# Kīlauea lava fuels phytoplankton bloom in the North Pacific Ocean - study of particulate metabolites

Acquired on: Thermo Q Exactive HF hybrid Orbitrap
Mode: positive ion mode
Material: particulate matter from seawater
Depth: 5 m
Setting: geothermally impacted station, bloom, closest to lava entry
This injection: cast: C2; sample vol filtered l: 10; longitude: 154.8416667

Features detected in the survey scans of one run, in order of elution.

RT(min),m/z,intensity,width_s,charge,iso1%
7.12,274.0897,7.9e4,6,-,-
7.13,141.9836,4.5e4,6,-,-
7.13,558.3489,2.4e5,3,1,28
7.13,222.6099,6.3e4,28,-,-
7.13,445.8202,5.6e4,2,-,-
7.13,172.1526,5.4e4,22,-,-
7.13,405.2911,4.0e4,4,-,-
7.14,102.0411,8.8e4,12,-,-
7.14,111.0206,5.2e5,2,-,-
7.14,223.1380,1.8e5,3,1,18
7.14,229.1436,7.5e4,3,-,-
7.14,153.0110,5.3e4,254,-,-
7.15,156.9907,2.1e5,4,-,-
7.15,102.0917,7.4e4,15,-,-
7.15,148.1059,2.6e5,3,1,14
7.15,141.9833,3.8e4,4,-,-
7.16,111.5222,4.7e4,4,-,-
7.17,222.6116,5.6e4,2,2,48
7.18,95.0496,4.3e5,16,-,-
7.18,113.0359,1.2e5,140,-,-
7.18,102.0420,6.6e4,7,-,-
7.19,211.1329,4.3e4,5,-,-
7.19,233.1536,7.4e4,3,-,-
7.19,315.1580,4.7e4,2,-,-
7.20,111.5222,6.5e4,3,-,-
7.20,111.0206,5.0e5,2,-,-
7.21,169.0088,7.8e4,155,-,-
7.21,156.9906,1.9e5,2,-,-
7.21,413.2885,6.3e4,3,2,61
7.22,127.0755,6.7e4,6,-,-
7.22,453.3437,6.3e4,3,2,81
7.22,141.9834,5.1e4,7,-,-
7.22,195.1380,4.5e4,13,-,-
7.22,194.0595,4.1e4,79,-,-
7.22,183.9882,4.1e4,3,-,-
7.22,253.1435,8.6e4,2,-,-
7.22,185.1149,4.4e4,26,-,-
7.22,190.5407,4.0e4,13,-,-
7.23,469.8308,2.4e5,3,2,45
7.23,602.3750,1.9e5,2,1,30
7.24,156.9906,2.1e5,1,-,-
7.24,181.1223,6.2e4,5,-,-
7.24,241.1799,3.7e4,8,-,-
7.24,230.1751,3.0e5,3,-,-
7.24,217.1435,1.3e5,3,-,-
7.24,169.0754,6.5e4,3,-,-
7.24,199.1329,6.3e4,3,-,-
7.24,153.1274,6.1e4,4,-,-
7.24,184.1697,5.6e4,3,-,-
7.24,111.5221,4.9e4,3,-,-
7.24,252.1570,4.7e4,2,-,-
7.24,166.1590,4.0e4,2,-,-
7.25,212.1646,4.6e5,3,1,12
7.25,188.5635,3.0e5,7,-,-
7.25,158.1540,2.0e5,6,1,13
7.25,337.1435,1.1e5,2,-,-
7.25,189.5887,7.7e4,3,-,-
7.25,275.2331,4.0e4,3,-,-
7.25,156.9907,2.2e5,6,-,-
7.25,209.0597,6.4e4,3,-,-
7.26,111.0211,3.8e5,2,-,-
7.26,117.0281,4.3e4,46,-,-
7.26,555.4121,1.8e5,2,1,29
7.27,278.2096,1.4e5,2,2,24
7.28,168.0099,7.9e4,367,-,-
7.28,102.0917,7.0e4,5,-,-
7.28,287.1407,6.3e4,3,-,-
7.30,183.9883,4.7e4,6,-,-
7.31,111.0206,5.2e5,3,-,-
7.31,646.4013,1.0e5,2,1,38
7.31,102.0271,8.2e4,5,-,-
7.31,141.9835,5.6e4,4,-,-
7.31,122.5385,3.8e4,4,-,-
7.32,102.0409,1.0e5,8,-,-
7.32,197.0201,4.3e4,8,-,-
7.32,139.0289,4.1e4,2,-,-
7.32,122.5563,4.1e4,8,-,-
7.32,349.2586,5.7e4,3,-,-
7.33,94.5463,2.5e5,8,-,-
7.33,111.5219,5.0e4,3,-,-
7.34,390.8016,4.0e4,2,-,-
7.34,155.9907,1.2e5,412,-,-
7.35,342.2640,3.1e5,3,1,20
7.36,95.0444,3.4e5,35,-,-
7.36,110.5207,1.9e5,407,-,-
7.36,111.5222,5.9e4,4,-,-
7.36,223.0636,3.9e4,3,-,-
7.37,166.0645,2.2e5,401,-,-
7.37,141.9834,4.3e4,3,-,-
7.38,356.2796,1.7e5,3,1,23
7.38,191.1066,6.5e4,3,-,-
7.38,222.6117,4.9e4,4,2,36
7.38,156.9907,2.0e5,5,-,-
7.40,124.0413,1.9e5,7,-,-
7.40,526.3729,5.7e4,3,2,63
7.40,690.4275,4.4e4,3,-,-
7.40,198.1853,5.1e4,4,-,-
7.41,216.1958,1.5e5,3,1,16
7.42,300.1058,4.0e4,26,-,-
7.42,466.2286,8.6e4,3,-,-
